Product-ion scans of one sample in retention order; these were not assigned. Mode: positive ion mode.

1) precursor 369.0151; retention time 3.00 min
Abundant (20-100%): 85.0714	86.0968	93.8954	135.0480	136.0825	156.1055	159.1053	170.0626	170.0847	212.1506	212.9169	218.9003	225.9965	226.0643	272.9956	291.9435	298.9932	307.9605	307.9941	320.3424	329.0001	337.0202	339.2208	339.7319	346.2269	351.9622	359.0433	360.1523

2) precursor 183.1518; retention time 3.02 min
Abundant (20-100%): 156.1401	159.9698	161.1033	183.1537 | Less abundant (5-20%): 85.0685	93.0426	97.9670	113.9672	115.9811	139.0509	141.9621	162.1051	173.0462	179.1137 | Low abundance (0-5%): 126.9687	157.1485

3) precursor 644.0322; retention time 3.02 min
Abundant (20-100%): 247.0769	254.9200	268.9318	270.9169	296.7030	431.9531	441.5211	456.1601	475.9089	481.9749	542.9111	569.7015	575.2672	582.0125	602.0261	603.0388	603.5491	624.2934	625.4536	641.0060	641.4915 | Less abundant (5-20%): 265.0352	287.0486	424.2384	517.9600	569.0698	583.0011	601.9420

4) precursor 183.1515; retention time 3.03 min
Abundant (20-100%): 156.1414	159.9738	183.1549 | Less abundant (5-20%): 77.0105	84.9658	85.0712	97.9743	111.0483	113.9672	119.9632	123.0391	125.9985	131.9786	139.9591	141.9650	148.0581	149.0902	157.1380	168.0601	178.9847	179.1128 | Low abundance (0-5%): 161.1008

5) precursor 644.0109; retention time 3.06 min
Abundant (20-100%): 644.0109 | Less abundant (5-20%): 315.8380	602.0182	640.9974 | Low abundance (0-5%): 214.0673	272.0435	283.0780	290.9171	322.3401	371.0630	455.9799	482.9375	493.1510	495.9134	521.9982	536.5146	546.7987	555.4252	571.9586	576.2856	581.3074	598.2432	622.0372	631.1374	638.3145	641.4410	641.5040	641.9968

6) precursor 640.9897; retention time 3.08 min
Abundant (20-100%): 88.1166	176.9869	199.0865	206.1202	223.0403	258.1093	287.1252	297.0248	327.0532	361.2333	383.9592	440.4573	499.9932	502.4949	503.0101	511.0110	515.0453	525.2021	530.0407	540.9990	541.9971	542.4777	601.9847	602.0251	615.2868	622.2987	628.0568	630.7053

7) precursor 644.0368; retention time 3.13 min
Abundant (20-100%): 98.9400	157.0854	171.1005	187.1469	194.0556	232.0160	246.1171	263.1205	289.0725	290.0455	392.9247	393.1366	417.0829	439.9492	465.2093	473.9435	480.4389	492.6825	537.3560	571.7788	573.4894	577.9498	602.0233	604.6140	617.5955	622.0318	641.0069	642.0012

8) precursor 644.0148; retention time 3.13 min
Abundant (20-100%): 641.0067	644.0112 | Less abundant (5-20%): 602.0267 | Low abundance (0-5%): 145.0218	190.0922	213.1367	216.0638	249.8537	252.0895	320.0466	371.1472	374.9819	419.9681	476.3210	484.0005	499.8783	500.1148	501.2364	525.1146	540.0115	541.2207	544.9347	573.0054	601.9518	622.0312	640.9628	641.4830	642.2634

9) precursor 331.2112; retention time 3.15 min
Abundant (20-100%): 329.1980	331.2099 | Less abundant (5-20%): 122.0667	124.0800	132.9896	148.1938	149.0619	150.0128	186.9245	187.1057	206.0462	282.0510	286.8894	286.9233	290.3499	294.2101	296.0732	314.9044	320.1013	320.8994	326.9004	329.0073

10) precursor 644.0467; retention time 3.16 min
Abundant (20-100%): 112.1152	212.1176	212.9169	229.9183	241.0999	274.1553	323.2049	327.1775	331.0068	390.3697	413.3694	428.0093	432.9673	455.9825	457.1082	465.7495	481.3169	491.5739	519.8978	530.5307	534.7477	546.5815	594.2441	602.0201	603.0309	619.1947	637.2665	641.0045

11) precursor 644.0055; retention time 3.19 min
Abundant (20-100%): 644.0112 | Less abundant (5-20%): 222.0697	246.9182	401.0493	425.0322	440.4883	490.4646	503.1780	602.0153	604.1446	622.0339	641.0028	641.2437	641.5037	642.0087 | Low abundance (0-5%): 206.0905	249.1053	364.9644	383.4673	386.4391	403.3698	409.9621	525.5308	542.0015	571.1216	601.6201	636.3401	642.3928

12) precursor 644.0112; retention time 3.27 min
Abundant (20-100%): 641.0078	644.0100 | Low abundance (0-5%): 118.0106	230.1194	274.9348	280.1659	294.9403	304.9621	351.0238	358.0968	379.1229	393.4525	395.4881	413.4364	417.1601	500.2155	510.1235	518.6794	524.2305	540.8914	562.0317	565.0431	601.9445	602.0113	602.0421	625.2544	640.8064	641.5121

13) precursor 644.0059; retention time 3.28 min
Abundant (20-100%): 640.9885	644.0123 | Less abundant (5-20%): 236.1302	280.1302	292.0771	293.9348	294.0250	302.1569	327.1725	353.9691	384.0533	410.2184	431.1105	466.0312	471.2917	481.2156	518.0516	526.5222	544.4014	553.5630	577.3877	582.0142	601.9526	602.0337	603.0381	631.0007	641.5065 | Low abundance (0-5%): 279.1337

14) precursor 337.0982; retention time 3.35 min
Abundant (20-100%): 124.0826	132.0847	145.0316	151.0770	155.0161	156.1833	162.0679	179.1268	180.1214	212.0548	214.0127	214.1036	231.9864	243.0107	269.1305	271.2450	283.1377	291.8780	300.0410	308.1730	311.1596	313.2075	313.9070	316.0932	318.2110	320.2149	333.2259	334.0157

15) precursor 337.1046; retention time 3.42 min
Abundant (20-100%): 337.1084 | Less abundant (5-20%): 192.1013	229.1109	235.0331	276.0250	294.2194	299.1572	306.8569	319.2169	323.2116 | Low abundance (0-5%): 131.0483	141.0358	149.1357	158.0668	220.8837	242.9539	243.1569	245.9149	276.8853	317.1559	318.2217	331.2190	331.9164	335.0483	335.1076

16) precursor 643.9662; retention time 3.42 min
Abundant (20-100%): 84.0506	120.0887	179.0044	186.0119	228.1687	242.9257	375.0528	453.1388	454.9679	456.0096	465.2493	533.5923	560.5673	584.0047	595.2839	596.6644	602.0239	609.3243	631.7476	638.9894	639.9606	640.3483	641.0086	641.2851	641.3434	641.5080	641.9903	642.4175

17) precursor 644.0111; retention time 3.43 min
Abundant (20-100%): 641.0012	644.0125 | Less abundant (5-20%): 411.1594	527.9869	533.8373	583.0103	602.0078	611.4303	622.0334	641.5109 | Low abundance (0-5%): 134.0817	143.1237	226.9692	361.1694	379.0568	415.1377	419.3646	430.8697	431.0154	499.0150	507.0555	543.7531	561.6619	573.6896	630.2545	640.9136	642.0074	642.3261

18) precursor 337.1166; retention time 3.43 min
Abundant (20-100%): 87.0477	118.0019	119.0877	130.0696	139.0382	146.0511	146.1002	177.0365	204.9332	211.1547	213.1068	226.8522	233.9686	236.9720	274.1223	285.1051	287.1088	296.0786	312.9159	313.2119	317.1528	321.2590	324.9684	325.1300	330.1707	333.2437	333.9408	335.0489

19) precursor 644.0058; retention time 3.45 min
Abundant (20-100%): 644.0053 | Less abundant (5-20%): 141.0917	153.0199	164.0545	195.0957	239.8609	279.0999	299.0129	329.0019	382.1377	389.4462	394.9404	411.8513	431.1895	455.9860	463.0937	494.1761	498.0166	518.8182	529.0325	540.0044	550.9523	583.5272	602.0149	603.0175	625.3604	641.0005	642.0188

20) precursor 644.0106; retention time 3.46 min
Abundant (20-100%): 640.9974	644.0126 | Less abundant (5-20%): 207.9821	225.1573	242.0732	247.9380	268.8715	271.9199	311.0739	333.9489	335.9935	402.9196	414.2037	446.9693	459.1337	498.1468	509.1395	551.0844	556.1695	583.2562	596.8961	602.0211	605.0336	612.2900	619.9327	622.0209	628.2593	641.5103

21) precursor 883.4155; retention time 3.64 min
Abundant (20-100%): 137.0644	315.1387	323.0889	617.2459	618.2635	883.4076 | Less abundant (5-20%): 114.0412	201.0557	268.1404	276.9886	324.0883	356.3913	422.1682	439.1844	487.9512	537.2297	564.9166	591.4498	598.6318	605.5247	618.2374	622.0184	673.2174	674.0977	739.5530	796.0698	826.2336	881.3878

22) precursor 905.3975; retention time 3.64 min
Abundant (20-100%): 622.0228	905.3996 | Less abundant (5-20%): 244.1017	300.8714	313.7014	421.1697	430.0348	441.9866	474.8879	477.9108	494.0314	550.8197	574.9899	583.2341	611.2439	660.9824	674.1200	728.1091	735.2539	745.2413	782.3544	798.6295	800.9166	806.7700	809.2692	865.2709	883.4311	888.7689

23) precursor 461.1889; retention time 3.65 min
Abundant (20-100%): 99.9970	115.9622	138.0545	141.0762	151.1161	160.9332	221.1384	222.9059	230.9046	230.9506	234.0860	306.1257	316.0525	330.7827	352.1226	371.0958	375.1837	382.0173	393.1077	393.1564	402.1259	409.0037	415.1484	426.0319	432.4761	441.1360	458.3324	459.0255

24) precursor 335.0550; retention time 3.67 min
Abundant (20-100%): 124.0774	125.0567	142.0815	250.9400	255.0938	262.1003	287.1328	302.1805	312.9102	313.1406	315.1378	318.0971	324.1403	330.7897	333.1457	335.0549 | Less abundant (5-20%): 172.9547	201.0594	207.1053	227.9267	256.9697	267.0476	271.0978	284.0392	307.0661	315.7650	317.1826

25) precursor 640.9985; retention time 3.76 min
Abundant (20-100%): 111.0957	126.0981	131.9834	162.9227	270.1271	278.0273	283.8408	313.9421	331.9504	336.1647	341.0577	363.1941	379.2222	421.7150	422.3434	437.9819	441.0487	459.0372	523.6136	532.9474	544.3190	562.0024	564.2185	574.1342	582.0243	602.0207	603.0367	639.3301

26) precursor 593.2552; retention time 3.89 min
Abundant (20-100%): 343.1653	344.1688	591.3185 | Less abundant (5-20%): 211.1254	343.0908	467.2236 | Low abundance (0-5%): 127.1047	164.0782	180.1062	206.1230	269.1334	274.1505	283.1459	337.0732	345.1713	391.2376	401.1521	420.7317	423.1609	450.2591	466.2210	477.0081	489.6601	511.2072	551.3505	565.2404	590.3043	591.2032

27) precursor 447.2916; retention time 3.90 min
Abundant (20-100%): 447.2926 | Less abundant (5-20%): 120.0825	137.0941	177.0400	177.0596	241.9257	276.7653	291.2009	297.9040	359.2365	368.9880	392.0123	445.2554 | Low abundance (0-5%): 157.0658	186.9272	213.1643	269.1094	287.1216	293.2186	324.0258	326.8736	377.9838	383.2241	390.0322	411.9854	422.9989	430.2216	436.1620

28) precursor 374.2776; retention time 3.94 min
Abundant (20-100%): 159.1186	355.2639	374.2769 | Less abundant (5-20%): 81.0757	116.0094	118.0773	133.1126	146.1047	149.0620	161.1352	171.1203	199.1497	203.2149	206.1105	207.1383	219.1381	245.1546	247.1699	259.1702	267.0473	267.9883	268.8994	337.2538	348.0236	356.2259	356.2626	363.1016	370.3442

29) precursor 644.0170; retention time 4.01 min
Abundant (20-100%): 644.0101 | Less abundant (5-20%): 107.9326	191.0314	210.1214	247.1744	319.0959	337.4157	341.3113	354.0655	397.1520	440.7028	445.2069	489.0247	531.2478	545.2136	546.9153	547.2355	553.0450	553.6765	556.1694	558.2501	572.7609	591.7299	602.0240	606.8956	623.3885	626.8293	640.9868

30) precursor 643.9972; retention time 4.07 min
Abundant (20-100%): 640.9998	644.0050 | Less abundant (5-20%): 180.1051	185.0900	200.0667	267.1799	270.0741	315.0248	331.2298	355.9577	368.3747	403.1610	410.8369	413.4835	458.0507	463.2472	468.7112	477.6852	493.2155	500.2469	510.2903	541.3307	559.4693	596.9973	600.5880	602.0220	622.0254	641.4917

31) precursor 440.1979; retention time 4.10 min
Abundant (20-100%): 145.0293	177.0572	178.0603	325.1117 | Less abundant (5-20%): 110.0745	117.0366	133.1051	176.9857	207.8979	218.1257	240.0341	244.9418	249.8946	265.1472	273.1053	276.9988	279.0383	291.1309	309.9352	346.0943	351.0997	364.9699	366.7680	377.2026	413.2160	415.0375	417.0515	438.2794

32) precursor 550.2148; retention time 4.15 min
Abundant (20-100%): 411.2171	429.2281	447.2421	527.1970	545.2090 | Less abundant (5-20%): 132.1080	177.0537	254.2087	323.1344	417.0237	431.2150	448.2523	448.4362	449.1069	463.8233	466.2898	470.9362	475.2952	490.2195	491.1891	509.1400	509.2201	527.1161	528.2021	529.1900	542.2640	544.0291	546.2086

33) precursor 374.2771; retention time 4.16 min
Abundant (20-100%): 147.1211	241.1536	247.1755	337.2608	349.0005	355.2630	356.2663	374.2749 | Less abundant (5-20%): 117.0733	121.1070	133.1092	145.1048	147.0468	159.1197	160.1253	163.1505	174.1402	185.1366	187.1566	207.1377	215.1827	221.1521	239.1817	259.1667	297.9926	309.2611	329.0099	342.0147

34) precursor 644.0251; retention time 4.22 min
Abundant (20-100%): 116.9552	133.0894	134.0935	146.0953	147.0510	149.0632	158.9580	206.0948	216.0994	247.1383	309.0748	325.0081	337.1971	364.0072	414.1592	509.5449	513.4379	581.7801	593.0920	594.6655	599.0146	600.1187	602.0312	621.2318	634.9841	641.0110	641.1141	642.2251

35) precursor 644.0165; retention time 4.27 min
Abundant (20-100%): 644.0093 | Less abundant (5-20%): 641.0066 | Low abundance (0-5%): 122.0542	136.0078	172.9511	177.0510	228.1135	320.1878	339.0717	342.1226	355.1263	357.1800	359.2457	360.8415	377.9489	453.3199	461.8633	488.1762	497.6933	500.1087	581.2323	584.7322	597.6981	597.8185	602.0582	617.2427	622.0347	626.5576

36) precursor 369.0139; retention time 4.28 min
Abundant (20-100%): 124.8346	135.1198	143.0813	161.1328	164.0740	207.9525	222.0438	225.1693	229.9335	240.1470	245.9440	248.9837	252.9181	290.9423	298.6721	302.1644	304.8983	313.9519	326.9453	339.2292	340.0081	347.2065	348.9982	349.1517	353.9535

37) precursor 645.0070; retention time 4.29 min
Abundant (20-100%): 145.0077	177.0227	177.0511	187.9794	206.9492	209.0854	214.9538	236.9255	242.9459	252.0966	291.1728	296.0137	301.1524	334.2648	337.2505	370.9335	381.2160	405.4563	429.1651	515.0291	523.5079	525.7011	576.3734	590.3328	624.9818	625.2179	643.4657	645.0087

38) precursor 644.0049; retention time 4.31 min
Abundant (20-100%): 644.0111 | Less abundant (5-20%): 155.0886	165.0600	214.9142	245.9452	288.9136	307.0121	316.9585	317.0915	318.8057	327.1600	357.4218	395.2527	429.1690	462.9227	481.3022	482.9953	503.7057	520.2004	521.1367	555.2251	581.9414	588.7673	590.5880	599.0626	626.7697	640.9841	641.3240

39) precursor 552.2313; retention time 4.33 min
Abundant (20-100%): 395.2169	413.2402	431.2494	493.1949	511.2036	529.2169	530.2150 | Less abundant (5-20%): 89.0562	175.1542	251.1033	309.1890	329.0471	349.0700	349.1758	358.2917	375.1398	397.2270	397.2729	414.2450	431.2099	432.2574	442.0262	479.9619	508.0122	512.2043	517.5268	527.1931	531.2212

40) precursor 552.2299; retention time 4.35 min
Abundant (20-100%): 413.2354	493.1911	511.2052	529.2106	530.2151 | Less abundant (5-20%): 267.0922	311.1643	395.2219	431.2413	449.2682	495.1928	512.2211	531.2100	547.2316 | Low abundance (0-5%): 175.0280	215.1853	243.2140	320.2227	335.0412	345.0729	365.0729	414.2440	415.9000	432.2534	444.1635	485.9346	529.1144	533.2029

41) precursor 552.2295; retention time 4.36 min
Abundant (20-100%): 395.2250	413.2352	431.2490	511.2015	529.2128 | Less abundant (5-20%): 414.2366	449.2530	493.1937	494.1997	512.2056	513.2159	529.1159	530.2198	531.2159	552.2252 | Low abundance (0-5%): 161.1377	163.1517	201.1689	233.0490	249.0813	251.0977	350.1792	367.0700	396.2244	474.0345	495.1819	529.0676	547.2192

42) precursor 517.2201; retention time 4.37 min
Abundant (20-100%): 142.9435	517.2230 | Less abundant (5-20%): 87.0524	121.1048	144.9396	160.9510	175.1508	201.1631	221.0860	229.1686	337.0887	357.2860	358.2372	359.2797	370.2227	398.2514	398.8717	408.0891	415.1806	437.2395	469.3540	470.6776	476.5806	486.1973	515.3033	515.3896	515.4587 | Low abundance (0-5%): 202.1163

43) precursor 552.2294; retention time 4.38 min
Abundant (20-100%): 413.2369	431.2456	511.2055	529.2137 | Less abundant (5-20%): 201.1646	395.2252	396.2306	414.2405	432.2467	493.1901	494.1935	512.2025	529.1274	530.2161	531.2252	532.2344	547.2243 | Low abundance (0-5%): 136.9251	175.1469	215.1781	251.0732	251.0974	269.1071	270.1077	287.1363	323.1455	437.2487	449.2465

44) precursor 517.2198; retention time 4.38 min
Abundant (20-100%): 142.9409	517.2186 | Less abundant (5-20%): 96.0938	115.0557	144.9400	162.1157	188.1087	191.1373	209.0500	211.0280	234.0777	249.2773	268.9278	281.2203	285.1746	316.1667	363.8419	367.2019	370.1685	371.4345	399.3191	425.7013	453.2502	461.0063	471.9761	479.2901	480.2982	497.0349

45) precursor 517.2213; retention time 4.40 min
Abundant (20-100%): 142.9419	517.2223 | Less abundant (5-20%): 179.0428	242.7583	369.3313	389.1704	389.7856	396.1646	431.6999	436.0202	446.2694	490.8775	514.2932 | Low abundance (0-5%): 83.0896	144.1082	167.0394	213.9462	234.9785	285.0807	308.1288	323.0163	357.2414	413.2462	422.1755	439.1136	449.0272	482.9114	510.9695

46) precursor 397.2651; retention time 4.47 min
Abundant (20-100%): 115.0808	115.9633	131.0051	150.0123	150.9781	178.0558	235.9548	246.7808	249.1886	252.0186	262.2187	265.9456	279.1025	313.0178	325.9462	325.9869	344.0767	354.0948	357.2542	357.2825	358.2878	367.0015	367.7666	373.2385	375.1915	376.0926	381.3093	395.2245

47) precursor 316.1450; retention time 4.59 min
Abundant (20-100%): 180.1035	303.1681 | Less abundant (5-20%): 100.0752	120.0838	124.0767	149.0654	162.0951	181.1111	196.0710	222.0437	224.0613	240.0313	240.0547	258.0605	259.1810	264.1627 | Low abundance (0-5%): 84.9644	118.9263	121.0935	138.0908	158.9275	160.0467	167.1432	178.0506	238.9491	254.0873	306.0508	312.1543

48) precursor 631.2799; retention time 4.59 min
Abundant (20-100%): 347.1287	365.1413	631.2813 | Less abundant (5-20%): 180.1045	204.0344	222.0538	224.0610	240.0564	254.0700	303.1702	328.8987	329.1245	339.0933	343.1225	348.1318	359.1382	365.0993	366.1498	382.1223	383.1246	400.1334	401.1326	446.1474	452.1970	471.0932	506.1943	508.2116	524.2079

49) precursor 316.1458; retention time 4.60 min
Abundant (20-100%): 124.0777	149.0620	180.1037	222.0486	240.0579	241.0589	242.0680	258.0658	303.1724	304.1741 | Less abundant (5-20%): 81.0746	95.0541	120.0845	138.0973	150.0672	178.0557	181.1080	194.0479	204.0395	206.0465	248.0879	250.0952	251.1295	263.1242	267.1164	272.0927	309.1486	316.1444

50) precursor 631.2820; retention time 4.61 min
Abundant (20-100%): 347.1306	365.1414	631.2811 | Less abundant (5-20%): 136.0104	181.1059	204.0350	222.0533	254.0636	258.0638	277.0877	303.1465	303.1687	329.1142	341.1154	348.1288	366.1490	367.1345	377.1366	383.1231	399.1258	401.1371	421.0808	424.9157	452.1912	506.1947	508.2119	509.2112	520.5785

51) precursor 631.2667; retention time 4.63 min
Abundant (20-100%): 212.1283	222.0548	254.0768	255.1986	303.1730	307.0452	316.1212	329.1210	348.1343	365.1397	374.1733	377.1419	395.0919	400.1354	400.2543	406.1499	423.1543	452.1778	458.7547	460.0975	468.2579	484.5639	506.2002	506.6816	586.9829	599.9769	600.9828	619.4820

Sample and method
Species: Homo sapiens
Mass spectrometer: impact
This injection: clinical group: healthy; time: day 18; material: feces; extract: ethanol-water (9:1); method: C18 reverse phase, ESI positive, Maxis Impact HD
Title: Malawi Legume Study
